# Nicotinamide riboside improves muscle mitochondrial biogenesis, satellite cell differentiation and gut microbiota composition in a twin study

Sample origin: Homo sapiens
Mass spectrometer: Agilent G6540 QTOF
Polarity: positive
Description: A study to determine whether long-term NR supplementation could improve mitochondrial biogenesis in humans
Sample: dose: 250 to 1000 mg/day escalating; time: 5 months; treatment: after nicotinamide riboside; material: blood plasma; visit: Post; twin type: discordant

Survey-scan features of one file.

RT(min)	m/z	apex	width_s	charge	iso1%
1.68	309.298	4.9e2	7	-	-
1.68	280.241	4.6e2	5	-	-
1.68	272.231	4.4e2	10	-	-
1.68	289.293	3.8e2	4	-	-
1.68	145.077	3.8e2	7	-	-
1.69	143.118	1.9e3	6	-	-
1.69	391.285	7.6e2	11	-	-
1.69	777.694	6.9e2	3	-	-
1.70	272.233	7.5e2	14	-	-
1.70	136.050	6.2e2	4	-	-
1.70	198.159	4.8e2	6	-	-
1.70	494.813	4.3e2	13	-	-
1.71	123.055	7.4e2	4	-	-
1.71	372.348	4.8e2	4	-	-
1.71	426.367	4.5e2	6	-	-
1.71	560.336	4.3e2	8	-	-
1.71	515.414	4.0e2	4	-	-
1.71	111.091	3.8e2	23	-	-
1.71	132.065	3.8e2	5	-	-
1.72	464.314	2.0e3	4	-	-
1.72	245.150	1.6e3	4	-	-
1.72	168.122	8.4e2	22	-	-
1.72	256.174	4.6e2	15	-	-
1.73	440.279	1.0e3	4	-	-
1.73	486.360	7.3e2	2	-	-
1.73	251.184	5.9e2	16	-	-
1.74	485.359	1.3e3	4	-	-
1.74	333.300	8.3e2	7	-	-
1.74	538.538	5.9e2	9	-	-
1.74	213.144	5.5e2	5	-	-
1.74	242.224	5.3e2	9	-	-
1.74	182.985	5.1e2	12	-	-
1.74	223.218	5.0e2	7	-	-
1.74	172.097	5.0e2	13	-	-
1.74	337.328	4.5e2	2	-	-
1.74	344.229	4.1e2	10	-	-
1.75	524.273	1.2e3	4	-	-
1.75	372.273	5.4e2	8	-	-
1.75	229.200	5.2e2	6	-	-
1.75	178.159	4.0e2	13	-	-
1.75	300.200	4.0e2	9	-	-
1.76	534.318	7.3e2	7	-	-
1.76	210.160	5.9e2	20	-	-
1.76	364.141	5.1e2	21	-	-
1.76	223.989	4.4e2	6	-	-
1.76	498.402	4.4e2	4	-	-
1.76	150.127	4.0e2	12	-	-
1.76	209.164	3.9e2	7	-	-
1.77	282.279	7.3e2	7	-	-
1.77	364.308	4.5e2	8	-	-
1.77	127.086	4.5e2	6	-	-
1.77	462.263	4.1e2	3	-	-
1.77	352.316	3.9e2	3	-	-
1.77	182.133	3.9e2	10	-	-
1.77	659.510	3.8e2	13	-	-
1.78	504.307	8.6e2	4	-	-
1.78	199.128	7.3e2	12	-	-
1.78	262.253	7.1e2	23	-	-
1.78	195.185	6.4e2	9	-	-
1.78	133.078	4.6e2	11	-	-
1.79	512.334	2.0e3	5	1	30
1.79	439.299	1.1e3	4	-	-
1.79	541.366	8.4e2	3	-	-
1.79	513.334	6.3e2	5	-	-
1.79	460.279	5.9e2	4	-	-
1.79	266.110	4.9e2	5	-	-
1.80	90.935	6.8e2	10	-	-
1.81	480.308	2.1e3	4	-	-
1.81	453.341	5.2e2	9	-	-
1.81	174.125	4.3e2	5	-	-
1.82	378.323	8.1e2	7	-	-
1.82	279.167	6.7e2	3	-	-
1.82	604.383	4.7e2	23	-	-
1.82	181.170	4.2e2	12	-	-
1.83	679.510	5.9e2	12	-	-
1.83	256.264	4.9e2	6	-	-
1.83	157.170	4.7e2	20	-	-
1.83	211.143	4.5e2	13	-	-
1.83	136.050	4.2e2	20	-	-
1.83	256.173	4.1e2	9	-	-
1.84	226.082	2.0e3	4	-	-
1.84	234.221	6.9e2	7	-	-
1.84	290.284	5.1e2	7	-	-
1.84	386.123	4.5e2	18	-	-
1.85	134.118	9.5e2	4	-	-
1.85	203.064	7.2e2	23	-	-
1.85	157.134	6.5e2	4	-	-
1.85	385.348	5.2e2	16	-	-
1.85	206.191	4.8e2	24	-	-
1.85	359.121	4.7e2	9	-	-
1.85	137.114	4.4e2	5	-	-
1.86	702.536	4.8e2	26	-	-
1.86	340.350	4.2e2	6	-	-
1.86	185.165	3.9e2	6	-	-
1.87	145.134	1.0e3	4	-	-
1.87	746.557	3.8e2	9	-	-
1.88	500.273	1.4e3	4	1	30
1.88	229.198	1.0e3	5	-	-
1.88	239.149	8.2e2	4	-	-
1.88	172.098	6.9e2	12	-	-
